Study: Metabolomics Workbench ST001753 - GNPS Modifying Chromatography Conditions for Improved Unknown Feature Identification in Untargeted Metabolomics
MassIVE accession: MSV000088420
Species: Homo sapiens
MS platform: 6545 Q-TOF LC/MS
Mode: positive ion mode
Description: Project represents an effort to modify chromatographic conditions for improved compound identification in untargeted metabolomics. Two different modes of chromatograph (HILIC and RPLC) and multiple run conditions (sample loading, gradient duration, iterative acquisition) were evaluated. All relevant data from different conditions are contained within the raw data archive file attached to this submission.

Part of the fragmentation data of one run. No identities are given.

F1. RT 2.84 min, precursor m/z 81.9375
40.9877=28,
41.0382=100,
42.0441=29,
55.9339=39

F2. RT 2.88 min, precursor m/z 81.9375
40.9874=27,
55.0424=100,
66.0416=26

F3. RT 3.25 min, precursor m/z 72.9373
41.0265=3,
42.0349=9,
43.9836=4,
44.0505=8,
44.9797=15,
44.9912=8,
45.0348=3,
55.0534=2,
55.9351=67,
56.9649=3,
57.9877=4,
58.0226=2,
72.9372=100

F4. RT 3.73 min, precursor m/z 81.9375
53.9395=100,
54.0342=74,
67.0408=33

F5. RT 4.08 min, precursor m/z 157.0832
52.9480=49,
56.9418=28,
67.9315=4,
70.9587=16,
72.9873=22,
82.9458=8,
83.9318=15,
96.9379=100,
100.9335=8,
111.0593=2,
116.9769=15,
128.0616=14,
138.9488=11

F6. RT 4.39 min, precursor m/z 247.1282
41.0364=3,
55.0513=3,
56.0474=4,
57.0301=2,
72.0784=100,
84.0414=60,
118.0828=18,
130.0466=13,
156.0992=7,
172.8564=3,
184.0929=20,
230.0986=5

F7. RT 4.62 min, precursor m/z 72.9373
41.0383=2,
44.9926=11,
45.0335=10,
46.9957=3,
55.9347=71,
57.0574=5,
70.9412=2,
72.9370=100

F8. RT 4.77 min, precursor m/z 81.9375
41.0399=100,
41.0621=5,
55.0553=56,
62.9633=50,
62.9861=4,
67.0430=8,
80.0581=50

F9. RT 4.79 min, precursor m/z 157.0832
50.9523=5,
51.9401=12,
52.9473=83,
55.0542=37,
57.0685=20,
57.9338=34,
70.9804=5,
72.9862=13,
73.0293=54,
73.0645=30,
83.9310=27,
83.9551=8,
94.9426=39,
96.9374=79,
96.9663=4,
112.1098=20,
114.0907=9,
120.9518=6,
138.9520=100,
142.0767=16,
154.9998=5,
157.0812=91

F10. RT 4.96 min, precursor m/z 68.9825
40.9880=100,
41.0024=32,
41.0383=37,
42.0421=63,
52.9384=64,
55.9575=76

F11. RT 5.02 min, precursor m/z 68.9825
40.4946=98,
40.9869=12,
42.0333=100,
42.0583=3,
53.9365=21

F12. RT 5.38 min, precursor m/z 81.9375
40.9874=37,
52.0272=18,
54.0307=30,
54.0411=65,
67.0425=100

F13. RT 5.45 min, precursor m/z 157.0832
51.9387=24,
52.9476=56,
56.9428=21,
68.9831=28,
70.9380=16,
70.9568=2,
72.9868=15,
83.9286=15,
84.0786=20,
84.9346=18,
92.9632=14,
96.9371=100,
99.0010=22,
101.0422=9,
108.9657=3,
116.9778=5,
127.0517=16,
129.0681=17,
130.0609=8

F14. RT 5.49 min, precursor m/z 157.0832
51.9388=14,
52.9486=16,
56.9411=14,
68.9342=23,
83.9299=42,
93.9666=22,
96.9380=100,
97.9449=18,
102.9159=6,
111.0080=5,
111.0271=5,
112.0915=4,
128.0610=3,
132.9031=4,
138.9493=30,
138.9612=28

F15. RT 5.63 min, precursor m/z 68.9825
42.0342=100,
42.4126=5,
52.9404=14

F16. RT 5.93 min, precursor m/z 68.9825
40.4958=67,
40.9872=65,
41.0174=2,
41.0381=47,
42.0336=100,
42.4192=3,
55.9363=9,
68.9787=6

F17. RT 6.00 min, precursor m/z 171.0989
42.0337=49,
52.8946=6,
52.9452=30,
53.9485=43,
54.9475=48,
54.9734=3,
54.9844=20,
56.9425=43,
56.9659=11,
81.0528=3,
93.9666=73,
94.9742=53,
96.9379=67,
97.9377=100,
98.9606=19,
104.9587=65,
104.9945=5,
108.9658=6,
116.0584=14,
120.9529=19,
122.9577=51,
169.1325=5

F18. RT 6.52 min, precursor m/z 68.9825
40.9876=21,
41.0391=63,
41.1607=14,
42.0342=57,
42.0418=100,
56.9650=64

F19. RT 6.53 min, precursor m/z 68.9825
41.1701=21,
42.0334=100,
65.9656=77

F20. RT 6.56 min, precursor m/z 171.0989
52.9408=24,
57.0341=63,
57.0585=5,
59.9305=15,
69.0684=8,
85.9366=5,
93.9642=20,
94.9772=20,
97.9380=26,
97.9682=4,
98.9353=31,
110.9752=20,
120.9535=100,
122.9680=37,
130.1710=6,
138.9638=39,
139.8855=14

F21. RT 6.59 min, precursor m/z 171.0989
42.0348=44,
42.0591=2,
43.0541=32,
52.9466=25,
56.9404=14,
70.0639=47,
70.0797=8,
70.1040=2,
71.0834=25,
78.9863=8,
83.0035=12,
84.9598=57,
93.9624=4,
94.9735=51,
97.9373=100,
99.0073=5,
115.0523=32,
116.0574=21,
120.9537=69,
124.9707=32,
126.9423=26,
138.9719=14

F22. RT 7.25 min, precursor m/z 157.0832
43.0128=21,
52.9481=58,
55.9349=44,
56.9652=24,
57.0697=36,
58.9966=40,
59.0066=51,
60.9875=18,
67.9351=32,
68.0251=18,
72.9368=28,
72.9581=48,
72.9873=44,
74.9338=24,
82.9809=20,
83.9307=33,
85.0238=23,
87.0022=70,
96.9364=100,
100.9310=27,
116.9920=22,
130.0739=31

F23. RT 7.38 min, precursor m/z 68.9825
40.4946=100,
41.0392=94,
63.8498=22

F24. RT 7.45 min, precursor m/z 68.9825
41.0140=97,
41.0373=24,
42.0350=23,
49.9960=100,
50.0257=5

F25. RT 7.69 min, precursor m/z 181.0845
60.9863=6,
88.9628=11,
106.9770=16,
112.0730=11,
120.0670=8,
122.9488=27,
122.9682=100,
123.0391=13,
130.9003=14,
132.9471=5,
135.0676=20,
138.0624=29,
138.1292=18,
140.9579=48,
150.9635=36,
152.8999=22,
153.0686=8,
162.9753=4

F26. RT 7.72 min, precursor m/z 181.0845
42.0342=53,
50.9544=6,
104.9568=100,
106.9696=36,
109.9663=57,
116.9331=36,
122.9458=2,
122.9682=55,
124.0510=32,
130.8939=19,
132.9557=45,
135.0738=62,
135.0900=69,
138.0540=53,
138.9649=83,
139.0295=8,
140.9551=11,
150.9613=12,
162.8999=32,
162.9755=66,
163.0589=74

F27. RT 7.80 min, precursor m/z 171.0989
52.9483=24,
56.9423=27,
70.9401=27,
72.9362=86,
79.9510=25,
81.0695=42,
89.9378=15,
92.9473=7,
92.9643=28,
93.9634=10,
94.9632=23,
96.9352=8,
97.9382=100,
98.9626=46,
100.9360=37,
104.9578=34,
108.0789=31,
110.9716=10,
111.9408=16,
112.0976=11,
122.9643=15,
129.9700=19

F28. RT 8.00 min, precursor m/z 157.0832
52.9482=100,
55.9354=12,
55.9569=14,
70.9781=13,
71.9301=10,
72.9864=12,
73.0227=21,
78.9502=10,
83.9296=39,
85.9436=14,
87.0019=9,
92.9666=34,
94.9455=25,
94.9649=27,
96.9377=38,
100.9340=9,
100.9666=10,
108.9501=10,
108.9692=10,
113.9586=8,
126.9668=9,
141.0232=10

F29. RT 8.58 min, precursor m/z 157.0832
52.9474=12,
56.9422=14,
65.9429=4,
71.0077=5,
83.9286=28,
94.9426=2,
96.9372=100,
97.9368=21,
98.0135=18,
100.9331=7,
126.9668=11,
157.0841=10

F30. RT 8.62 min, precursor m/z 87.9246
42.0342=54,
46.0661=27,
46.9881=100,
53.9392=4,
55.9572=38,
65.9650=13,
69.9331=8,
70.9428=4,
71.9512=22,
72.9351=7
